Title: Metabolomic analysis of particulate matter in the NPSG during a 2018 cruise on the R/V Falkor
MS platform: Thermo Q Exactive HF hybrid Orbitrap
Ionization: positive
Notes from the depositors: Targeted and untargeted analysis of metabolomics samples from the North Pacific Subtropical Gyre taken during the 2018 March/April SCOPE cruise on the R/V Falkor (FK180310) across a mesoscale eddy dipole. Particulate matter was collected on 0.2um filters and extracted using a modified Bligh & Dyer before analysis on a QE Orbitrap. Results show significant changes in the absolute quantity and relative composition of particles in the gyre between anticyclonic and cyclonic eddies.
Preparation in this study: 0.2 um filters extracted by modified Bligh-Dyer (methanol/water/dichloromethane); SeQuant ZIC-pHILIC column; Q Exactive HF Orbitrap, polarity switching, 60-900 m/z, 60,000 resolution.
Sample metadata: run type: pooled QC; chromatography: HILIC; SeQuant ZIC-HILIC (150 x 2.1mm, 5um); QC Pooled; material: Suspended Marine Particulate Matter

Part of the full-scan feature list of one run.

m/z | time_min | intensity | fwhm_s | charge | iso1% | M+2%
200.994 | 8.13 | 7.3e4 | 36 | - | - | -
139.087 | 8.13 | 4.1e4 | 17 | - | - | -
174.113 | 8.14 | 1.6e5 | 134 | - | - | -
239.957 | 8.14 | 7.3e4 | 50 | - | - | -
244.912 | 8.14 | 5.5e4 | 21 | - | - | -
299.185 | 8.14 | 3.7e4 | 6 | - | - | -
137.107 | 8.14 | 3.4e4 | 10 | - | - | -
102.128 | 8.16 | 6.7e4 | 95 | - | - | -
172.133 | 8.16 | 4.1e4 | 8 | - | - | -
63.027 | 8.17 | 1.7e5 | 12 | - | - | -
310.310 | 8.17 | 4.7e4 | 23 | - | - | -
182.081 | 8.19 | 1.1e5 | 46 | - | - | -
180.077 | 8.19 | 9.4e4 | 16 | - | - | -
223.064 | 8.19 | 5.9e4 | 7 | - | - | -
247.167 | 8.19 | 5.0e4 | 30 | - | - | -
225.123 | 8.19 | 4.7e4 | 59 | - | - | -
153.102 | 8.19 | 4.7e4 | 9 | - | - | -
295.190 | 8.19 | 4.6e4 | 5 | - | - | -
200.044 | 8.19 | 3.9e4 | 11 | - | - | -
242.223 | 8.20 | 8.2e4 | 21 | - | - | -
185.154 | 8.20 | 4.6e4 | 28 | - | - | -
174.871 | 8.22 | 4.3e4 | 23 | - | - | -
160.133 | 8.23 | 1.2e5 | 16 | - | - | -
271.129 | 8.23 | 8.2e4 | 14 | - | - | -
176.868 | 8.23 | 5.6e4 | 28 | - | - | -
133.101 | 8.23 | 5.5e4 | 53 | - | - | -
114.055 | 8.23 | 4.9e4 | 26 | - | - | -
203.092 | 8.23 | 4.8e4 | 8 | - | - | -
181.069 | 8.23 | 4.7e4 | 12 | - | - | -
158.027 | 8.25 | 5.0e4 | 38 | - | - | -
191.074 | 8.25 | 4.7e4 | 14 | - | - | -
259.987 | 8.28 | 5.6e4 | 21 | - | - | -
88.040 | 8.28 | 4.4e4 | 20 | - | - | -
100.040 | 8.32 | 6.0e4 | 16 | - | - | -
313.814 | 8.32 | 4.6e4 | 16 | - | - | -
126.103 | 8.32 | 4.2e4 | 20 | - | - | -
101.978 | 8.32 | 4.0e4 | 9 | - | - | -
287.149 | 8.32 | 3.9e4 | 6 | - | - | -
127.112 | 8.32 | 3.8e4 | 11 | - | - | -
198.040 | 8.34 | 6.1e4 | 50 | - | - | -
167.143 | 8.34 | 4.2e4 | 15 | - | - | -
436.254 | 8.34 | 3.2e4 | 4 | - | - | -
142.123 | 8.36 | 3.9e4 | 10 | - | - | -
127.050 | 8.36 | 3.7e4 | 9 | - | - | -
101.079 | 8.37 | 4.3e4 | 31 | - | - | -
229.107 | 8.37 | 4.3e4 | 14 | - | - | -
757.017 | 8.39 | 1.2e5 | 41 | - | - | -
88.113 | 8.40 | 2.0e5 | 23 | - | - | -
755.020 | 8.42 | 9.4e4 | 38 | - | - | -
753.023 | 8.42 | 4.7e4 | 14 | - | - | -
382.000 | 8.42 | 3.7e4 | 7 | - | - | -
246.097 | 8.43 | 1.7e5 | 25 | - | - | -
759.014 | 8.43 | 1.0e5 | 37 | - | - | -
143.154 | 8.43 | 5.2e4 | 24 | - | - | -
259.987 | 8.43 | 4.5e4 | 22 | - | - | -
179.143 | 8.43 | 4.0e4 | 19 | - | - | -
259.118 | 8.43 | 3.2e4 | 8 | - | - | -
95.049 | 8.45 | 7.3e4 | 17 | - | - | -
761.011 | 8.45 | 6.5e4 | 40 | - | - | -
200.043 | 8.45 | 4.0e4 | 18 | - | - | -
75.100 | 8.45 | 4.0e4 | 15 | - | - | -
183.037 | 8.46 | 5.3e4 | 7 | - | - | -
226.144 | 8.46 | 4.1e4 | 18 | - | - | -
153.102 | 8.51 | 3.5e4 | 7 | - | - | -
151.042 | 8.54 | 6.1e4 | 13 | - | - | -
311.817 | 8.54 | 4.5e4 | 40 | - | - | -
293.931 | 8.54 | 4.3e4 | 6 | - | - | -
216.086 | 8.54 | 3.8e4 | 6 | - | - | -
101.977 | 8.55 | 4.4e4 | 6 | - | - | -
221.117 | 8.55 | 3.2e4 | 15 | - | - | -
137.060 | 8.57 | 4.4e4 | 10 | - | - | -
148.097 | 8.57 | 3.8e4 | 18 | - | - | -
215.897 | 8.59 | 1.7e5 | 4 | - | - | -
217.894 | 8.59 | 1.6e5 | 37 | - | - | -
202.959 | 8.59 | 1.5e5 | 32 | - | - | -
214.943 | 8.59 | 1.4e5 | 6 | - | - | -
175.949 | 8.59 | 9.6e4 | 48 | - | - | -
145.061 | 8.59 | 8.7e4 | 13 | - | - | -
177.946 | 8.59 | 7.8e4 | 42 | - | - | -
114.103 | 8.59 | 6.4e4 | 37 | - | - | -
161.933 | 8.59 | 5.4e4 | 14 | - | - | -
180.044 | 8.59 | 5.4e4 | 9 | - | - | -
85.065 | 8.59 | 4.1e4 | 9 | - | - | -
88.040 | 8.59 | 3.7e4 | 9 | - | - | -
91.543 | 8.60 | 4.6e4 | 8 | - | - | -
134.081 | 8.63 | 1.4e5 | 20 | - | - | -
195.076 | 8.63 | 5.9e4 | 14 | - | - | -
101.108 | 8.65 | 1.9e5 | 11 | - | - | -
341.009 | 8.65 | 1.3e5 | 66 | - | - | -
396.009 | 8.65 | 5.5e4 | 46 | - | - | -
712.031 | 8.65 | 5.0e4 | 7 | - | - | -
246.134 | 8.65 | 4.2e4 | 22 | - | - | -
273.133 | 8.65 | 3.8e4 | 21 | - | - | -
253.180 | 8.65 | 3.7e4 | 18 | - | - | -
159.076 | 8.66 | 1.6e5 | 17 | - | - | -
223.096 | 8.68 | 4.3e4 | 23 | - | - | -
126.041 | 8.68 | 4.3e4 | 10 | - | - | -
185.154 | 8.68 | 4.0e4 | 6 | - | - | -
722.017 | 8.69 | 1.9e5 | 67 | - | - | -
249.185 | 8.69 | 4.1e4 | 65 | - | - | -
